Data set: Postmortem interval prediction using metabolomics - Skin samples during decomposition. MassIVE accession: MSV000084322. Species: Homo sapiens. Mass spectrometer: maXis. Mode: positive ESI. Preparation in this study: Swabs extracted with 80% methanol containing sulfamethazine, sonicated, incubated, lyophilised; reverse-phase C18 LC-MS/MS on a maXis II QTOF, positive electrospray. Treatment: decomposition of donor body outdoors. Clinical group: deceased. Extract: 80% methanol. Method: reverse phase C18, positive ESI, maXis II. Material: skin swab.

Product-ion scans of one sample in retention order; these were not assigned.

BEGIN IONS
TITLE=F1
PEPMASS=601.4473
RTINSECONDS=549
84.0409 44
184.1151 55
188.1278 51
253.1635 57
263.2346 49
279.2197 52
291.1405 51
317.1719 212
318.1635 78
319.1768 59
324.3940 50
332.3136 46
349.2759 47
391.7763 43
411.2836 85
411.3599 999
412.3688 336
598.4744 53
599.3681 50
599.4360 84
599.4974 58
601.4496 206
END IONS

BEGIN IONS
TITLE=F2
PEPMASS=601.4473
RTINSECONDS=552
175.0917 44
183.0929 50
229.1561 41
315.1286 78
315.1535 142
317.1708 999
318.1614 118
318.1832 104
319.1485 60
319.1873 79
319.2216 72
365.0904 54
365.1295 45
411.2780 63
411.3591 756
412.3652 193
413.3463 68
598.4876 87
599.2961 45
599.3895 91
599.4373 94
601.4433 893
END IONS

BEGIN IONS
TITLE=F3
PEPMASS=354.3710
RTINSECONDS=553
125.1366 40
165.1099 15
198.1633 22
335.3314 31
352.7026 22
354.3683 999
END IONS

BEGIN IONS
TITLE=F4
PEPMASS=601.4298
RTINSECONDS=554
231.1057 146
239.1764 156
259.1418 131
270.1642 109
291.0889 106
317.1696 341
318.1149 173
318.1607 116
319.1895 139
335.1395 119
365.1332 317
377.2372 121
396.3255 109
411.3615 999
412.3688 428
413.2769 126
413.3792 195
445.3885 111
582.4824 109
599.4285 156
599.4695 193
599.4981 274
END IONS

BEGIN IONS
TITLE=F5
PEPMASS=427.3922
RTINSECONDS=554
95.0874 388
109.1057 365
111.1177 290
125.1371 165
135.1110 194
151.0625 165
161.1254 281
189.1625 287
190.1565 350
193.2009 304
201.1492 191
203.1830 162
205.1967 217
207.2158 214
217.1627 162
219.1858 269
233.1690 206
243.1987 182
247.2458 171
409.3760 307
425.3413 313
427.3862 999
END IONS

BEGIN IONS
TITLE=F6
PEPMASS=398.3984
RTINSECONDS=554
95.0831 121
97.0995 144
121.1009 205
126.1384 84
189.1532 154
207.2088 124
208.2145 124
253.1969 215
315.2883 94
339.3464 265
378.2778 101
379.3166 107
380.3733 121
381.3690 198
396.2021 80
396.3705 228
398.3952 999
END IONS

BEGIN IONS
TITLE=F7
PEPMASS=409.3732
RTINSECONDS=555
81.0726 234
95.0845 285
163.1434 179
171.1146 208
175.1482 225
189.1582 187
200.1493 213
203.1781 425
206.1444 162
213.1572 259
233.1921 208
255.2029 153
256.2144 196
273.2575 217
285.2552 217
312.2848 213
313.2259 196
326.2568 280
353.3164 383
371.2490 234
405.2011 251
409.3759 999
END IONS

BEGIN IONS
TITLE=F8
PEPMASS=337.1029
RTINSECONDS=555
321.3028 36
335.1475 19
335.1776 17
337.1035 999
END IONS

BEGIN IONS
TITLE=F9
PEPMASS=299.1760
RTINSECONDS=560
160.0988 483
242.2108 999
END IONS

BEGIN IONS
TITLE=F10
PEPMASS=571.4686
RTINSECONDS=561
112.1257 41
163.1035 53
177.1568 71
217.1465 57
219.1809 37
231.2015 38
261.1008 45
261.1391 107
283.1564 51
303.3058 38
313.2120 41
315.1941 50
407.7320 52
411.2001 36
411.2827 80
411.3617 999
411.9776 42
412.3546 344
412.8039 40
413.3509 122
415.0529 34
569.4734 97
END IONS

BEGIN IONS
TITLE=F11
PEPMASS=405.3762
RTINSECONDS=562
153.0887 463
203.1685 999
265.1962 368
273.0819 694
279.2025 589
290.2525 568
295.3011 189
305.9733 389
307.2458 831
337.1066 242
363.1389 568
END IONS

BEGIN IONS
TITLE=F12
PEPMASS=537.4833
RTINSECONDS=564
95.0845 878
135.1109 832
157.0807 863
165.1240 666
255.2589 621
263.2418 803
265.1505 727
265.2621 591
275.2566 787
279.2237 848
281.2932 515
299.2929 772
308.7946 530
330.7982 606
383.2276 697
438.3911 757
468.3511 742
512.8280 500
519.4351 999
519.4932 697
534.4608 697
535.5316 727
END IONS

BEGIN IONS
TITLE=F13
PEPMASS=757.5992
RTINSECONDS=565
117.0899 382
136.1186 595
213.1623 390
260.2394 514
277.1064 367
277.2087 375
311.2490 419
315.2733 419
337.1073 353
348.2545 397
349.2751 412
367.3375 500
411.3573 896
445.2201 713
447.2285 382
530.2629 434
616.5216 441
736.6042 470
753.5443 470
754.5391 977
754.6229 463
755.5749 999
END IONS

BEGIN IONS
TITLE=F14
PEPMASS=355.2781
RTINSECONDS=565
339.2084 545
353.2742 999
END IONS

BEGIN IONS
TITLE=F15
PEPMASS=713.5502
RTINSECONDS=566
117.0898 68
206.1488 43
222.1694 34
227.1006 36
237.1561 34
273.2083 34
291.2177 35
371.2253 45
374.3047 34
382.3190 41
389.2401 59
399.2899 36
428.8748 37
503.3331 34
509.6670 32
514.3580 33
564.3742 43
621.9689 34
677.5638 33
711.4621 34
711.5463 71
713.5411 999
END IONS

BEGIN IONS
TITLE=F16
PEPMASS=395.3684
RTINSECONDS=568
80.9357 623
95.0875 623
105.0698 999
121.1065 753
135.1079 882
140.1510 857
145.0931 649
147.1222 818
160.1150 765
172.1661 636
175.1502 843
177.1603 610
188.1448 571
193.1914 662
269.2384 558
305.1341 584
306.3287 714
313.2638 882
327.1752 947
336.9091 597
337.0997 869
338.1107 610
END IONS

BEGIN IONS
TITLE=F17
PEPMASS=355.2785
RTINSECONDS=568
288.4411 98
292.7377 103
355.2759 999
END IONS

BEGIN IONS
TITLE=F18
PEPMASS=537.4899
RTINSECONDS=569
97.1023 136
99.0425 73
127.1468 73
151.1417 79
155.1493 72
167.1823 96
179.1048 74
193.1456 70
221.1478 74
245.2242 78
263.2379 106
264.2272 85
273.1787 64
281.1911 69
293.2987 79
299.2637 67
405.3668 75
490.8067 97
507.8283 74
518.4374 67
519.4839 63
537.4833 999
END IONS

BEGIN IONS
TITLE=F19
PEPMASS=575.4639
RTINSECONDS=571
161.1328 44
209.1270 41
243.1010 38
261.1180 39
262.2426 39
291.1875 47
318.2259 55
319.1899 61
319.2288 234
320.2278 73
335.2994 61
340.2776 40
343.3581 43
345.3128 41
365.1105 59
377.3089 47
397.3888 72
412.3102 61
430.3733 50
572.4203 71
573.4583 64
575.4650 999
END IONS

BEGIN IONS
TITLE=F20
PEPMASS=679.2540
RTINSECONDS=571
245.2216 79
250.2620 98
269.1125 63
283.2627 155
288.7946 64
297.1796 61
337.1020 552
338.1096 132
340.3033 59
363.0174 55
365.0750 121
365.1348 999
365.2009 79
366.0778 82
366.1469 216
367.1486 163
399.2638 57
405.2840 81
610.5794 66
676.4656 63
676.5718 86
677.5383 227
END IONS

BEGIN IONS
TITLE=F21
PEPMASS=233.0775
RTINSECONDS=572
166.1226 273
188.9044 51
233.0777 999
END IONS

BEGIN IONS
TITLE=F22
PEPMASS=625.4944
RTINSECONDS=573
195.1094 35
228.1708 28
229.1890 30
243.9543 38
278.2384 30
317.1520 33
337.1302 44
367.2498 30
399.3226 35
411.3461 52
411.3916 31
425.3241 42
426.3123 38
436.3007 32
562.4736 50
623.0341 52
623.3733 31
623.4434 50
623.4745 65
623.5386 116
623.6105 29
625.4963 999
END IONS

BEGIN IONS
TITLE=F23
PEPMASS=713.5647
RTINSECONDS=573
157.0753 826
175.1012 826
191.1618 586
229.2071 586
233.1674 987
233.1813 999
275.0923 746
285.1548 562
291.2036 597
313.1769 608
331.2138 712
378.2816 586
413.3512 723
430.2991 654
487.3280 597
496.3008 620
496.4079 562
578.4682 620
604.4310 654
679.4807 689
680.4803 654
711.5620 930
END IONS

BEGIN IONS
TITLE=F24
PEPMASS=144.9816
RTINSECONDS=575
103.9601 93
116.9488 115
121.9662 999
122.9415 36
122.9685 184
128.0381 131
132.9599 131
144.9790 644
END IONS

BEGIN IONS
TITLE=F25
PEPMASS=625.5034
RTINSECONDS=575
184.0959 27
231.2133 46
244.1346 29
250.9450 28
261.1236 39
279.2311 24
281.2468 27
295.1705 32
317.1497 28
332.2140 34
337.1131 62
337.2635 39
350.9601 30
371.2467 40
397.2679 36
457.3904 36
496.1700 26
622.0025 53
623.4233 34
623.4597 53
623.4988 58
625.5024 999
END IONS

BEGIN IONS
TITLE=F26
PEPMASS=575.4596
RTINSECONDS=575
137.0846 279
189.0958 260
212.2256 291
227.2017 472
228.2010 254
277.1999 309
317.1956 254
319.1552 170
319.2233 999
320.2321 291
338.0852 412
414.3640 151
417.3256 212
559.4870 182
560.4877 109
573.2219 303
END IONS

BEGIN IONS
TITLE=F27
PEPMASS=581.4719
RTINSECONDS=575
97.0674 43
98.1075 47
109.1021 48
133.0973 54
140.9465 53
165.1100 48
179.1442 59
191.1807 66
245.2227 53
246.2363 71
263.2435 68
279.2206 44
281.2356 80
299.2546 100
378.2428 60
411.3384 48
412.3645 48
529.3572 53
563.4682 56
564.4590 45
579.4354 54
581.4689 999
END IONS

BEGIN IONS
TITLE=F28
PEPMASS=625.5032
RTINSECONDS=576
130.0513 31
179.1038 34
179.1506 31
205.1575 30
227.1898 25
229.1570 39
263.1747 34
273.1388 34
276.1458 27
328.3088 31
337.0947 25
401.1430 39
411.3599 31
423.3708 26
425.3633 24
440.2285 24
457.4005 31
571.6154 39
622.0437 59
623.0204 34
623.5241 60
625.5015 999
END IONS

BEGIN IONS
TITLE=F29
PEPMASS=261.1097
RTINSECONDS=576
221.9858 166
261.1086 999
END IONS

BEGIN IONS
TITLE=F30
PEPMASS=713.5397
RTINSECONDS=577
115.0774 86
117.0851 140
132.1042 84
133.0840 102
157.1192 188
193.1444 100
234.1471 98
281.2108 86
291.1999 88
338.2218 98
349.2544 88
389.2345 111
399.3272 111
401.1987 112
425.3129 142
457.3282 88
516.0192 91
540.3909 102
563.3600 93
711.5280 190
711.5731 155
713.5496 999
END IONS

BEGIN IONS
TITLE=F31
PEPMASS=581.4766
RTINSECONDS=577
97.0919 43
97.1022 49
110.1100 46
145.1072 49
151.1325 54
165.1311 60
179.1783 52
281.2521 124
299.2508 66
299.2848 49
300.2648 94
337.1098 43
341.2604 43
395.2919 44
395.3622 165
411.3577 240
413.3772 120
414.3736 78
563.4883 86
563.5682 45
579.4572 44
581.4750 999
END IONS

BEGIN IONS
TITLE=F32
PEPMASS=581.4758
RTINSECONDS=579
79.0253 37
177.1193 54
179.1191 33
180.0993 41
183.1065 46
221.2006 44
250.2587 51
251.2474 48
262.2600 75
265.2482 54
279.2032 35
280.2495 61
280.2686 59
281.2266 42
282.2372 38
395.3656 75
411.3530 143
412.3436 50
544.5255 96
564.4264 40
579.4986 78
581.4694 999
END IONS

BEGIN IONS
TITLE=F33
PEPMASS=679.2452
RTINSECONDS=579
175.1225 61
192.1507 59
224.1227 58
225.1285 56
227.1741 56
283.2667 90
284.2559 60
321.2238 62
337.0051 59
337.0999 520
337.2463 86
338.1029 230
365.1320 999
366.0769 77
366.1414 282
368.3666 56
384.3336 73
391.2480 56
614.4976 58
677.4272 97
677.5291 72
677.5988 59
END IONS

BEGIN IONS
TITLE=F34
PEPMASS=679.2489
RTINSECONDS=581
185.1176 76
213.1609 80
256.8073 59
277.2363 119
283.2407 80
283.2632 181
300.0930 87
337.1085 751
338.0688 135
338.1086 103
341.2732 67
361.2319 63
365.1322 999
366.1395 325
441.3055 62
442.3962 92
470.3542 86
660.5776 63
676.5657 67
677.4711 259
677.5469 106
677.6122 74
END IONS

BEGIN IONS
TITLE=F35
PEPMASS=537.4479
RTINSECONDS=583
107.0840 999
170.8643 716
252.2619 910
288.1624 806
318.8004 462
381.7464 880
532.4714 164
534.4103 328
535.3143 880
535.4468 567
535.4969 552
END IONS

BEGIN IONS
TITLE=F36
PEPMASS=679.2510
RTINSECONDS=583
94.0669 51
97.0715 63
123.0759 66
130.0340 51
167.1085 51
170.9966 40
195.0972 49
235.2047 44
241.2260 42
243.0320 45
283.2585 98
293.2281 43
333.2060 43
337.0568 86
337.1031 339
365.1374 999
366.1375 96
411.3471 41
445.3829 41
505.3206 55
677.2113 44
677.4860 44
END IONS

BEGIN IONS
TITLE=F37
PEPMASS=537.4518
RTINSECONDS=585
227.1893 118
259.7844 85
281.2841 101
282.2814 50
336.0507 61
336.8153 101
408.7971 63
423.1915 77
444.8207 68
520.4830 74
523.4725 103
535.3090 133
535.3713 66
535.4372 52
535.4688 79
537.4526 999
END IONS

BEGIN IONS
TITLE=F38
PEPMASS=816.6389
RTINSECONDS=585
169.0718 239
262.2367 247
263.2290 300
280.2303 171
280.2674 271
281.2693 376
298.2817 159
398.3615 173
618.4510 164
619.5910 166
636.5093 178
636.5868 638
637.5826 415
637.6368 222
654.3721 164
654.5399 383
654.6006 999
655.5786 225
655.6143 313
813.5126 247
813.5994 215
813.6401 303
END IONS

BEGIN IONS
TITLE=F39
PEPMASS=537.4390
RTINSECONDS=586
291.1514 500
302.2759 743
336.7722 179
336.8285 205
381.7921 538
382.7914 307
396.3367 500
419.2116 410
426.7942 320
486.2659 564
489.8004 550
490.7444 666
518.0582 218
535.1091 320
535.3159 999
535.3770 218
535.4888 819
END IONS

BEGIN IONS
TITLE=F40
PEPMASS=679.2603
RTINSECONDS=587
137.1226 62
165.1277 113
173.1552 45
255.1526 52
323.1823 56
329.2425 45
337.0018 81
337.1085 626
338.0479 60
338.1028 291
359.2241 53
364.9909 66
365.1342 999
365.2676 68
366.1402 355
370.3446 49
580.9085 110
656.5599 44
676.5453 106
677.4341 56
677.5051 110
677.6253 74
END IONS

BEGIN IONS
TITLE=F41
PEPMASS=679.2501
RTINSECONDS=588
170.0958 38
177.0598 40
201.1256 38
243.1074 35
251.1841 58
267.1669 46
283.1986 38
336.9955 52
337.0435 50
337.1025 659
338.1003 184
365.1385 999
366.1377 242
367.0627 45
367.1244 58
385.3369 42
386.1865 36
389.4674 36
423.3398 50
676.5366 45
677.3415 38
677.4984 96
END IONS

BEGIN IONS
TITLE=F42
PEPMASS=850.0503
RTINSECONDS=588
111.0720 155
115.1122 198
174.1405 166
232.1635 147
244.0843 181
251.0847 254
251.2535 155
266.8771 144
313.1956 164
337.0896 327
338.1130 164
377.3373 220
431.9283 158
553.3723 144
569.0009 183
593.3662 161
807.8864 147
808.0054 999
809.0044 367
828.6368 166
847.5148 147
850.0455 762
END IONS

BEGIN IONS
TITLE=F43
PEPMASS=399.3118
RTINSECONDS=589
84.0737 156
164.1547 100
177.1274 170
337.1126 151
397.2913 95
397.3437 170
397.3959 154
399.3157 999
END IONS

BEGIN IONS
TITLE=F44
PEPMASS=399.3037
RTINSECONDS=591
125.1355 576
145.1038 760
200.1315 337
237.2631 728
311.2801 369
337.0989 521
379.3074 326
397.3322 999
END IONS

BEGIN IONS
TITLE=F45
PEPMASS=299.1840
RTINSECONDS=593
174.9944 926
215.0482 726
245.2211 999
261.1733 200
297.2515 618
END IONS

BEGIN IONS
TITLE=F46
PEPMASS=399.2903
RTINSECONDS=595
181.1939 999
221.2265 932
337.0891 756
340.8642 594
343.1273 594
343.2305 675
352.3624 554
397.3244 608
397.3803 337
END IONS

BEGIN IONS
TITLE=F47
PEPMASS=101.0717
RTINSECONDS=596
100.1114 166
100.9533 103
101.0709 999
END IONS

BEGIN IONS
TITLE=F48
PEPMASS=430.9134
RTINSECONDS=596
90.9756 107
158.9576 58
226.8976 134
226.9521 999
227.9344 21
227.9612 131
244.9497 30
294.9258 60
294.9492 63
343.1690 21
362.9214 59
365.0947 25
END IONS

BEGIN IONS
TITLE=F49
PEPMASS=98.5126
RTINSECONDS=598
77.9818 744
87.0013 999
90.9477 872
END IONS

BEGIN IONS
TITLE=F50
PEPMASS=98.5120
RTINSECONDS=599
86.0070 320
87.0064 999
90.9547 236
96.0107 389
END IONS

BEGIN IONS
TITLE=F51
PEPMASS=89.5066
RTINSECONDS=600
82.9783 55
86.0058 118
87.0017 999
END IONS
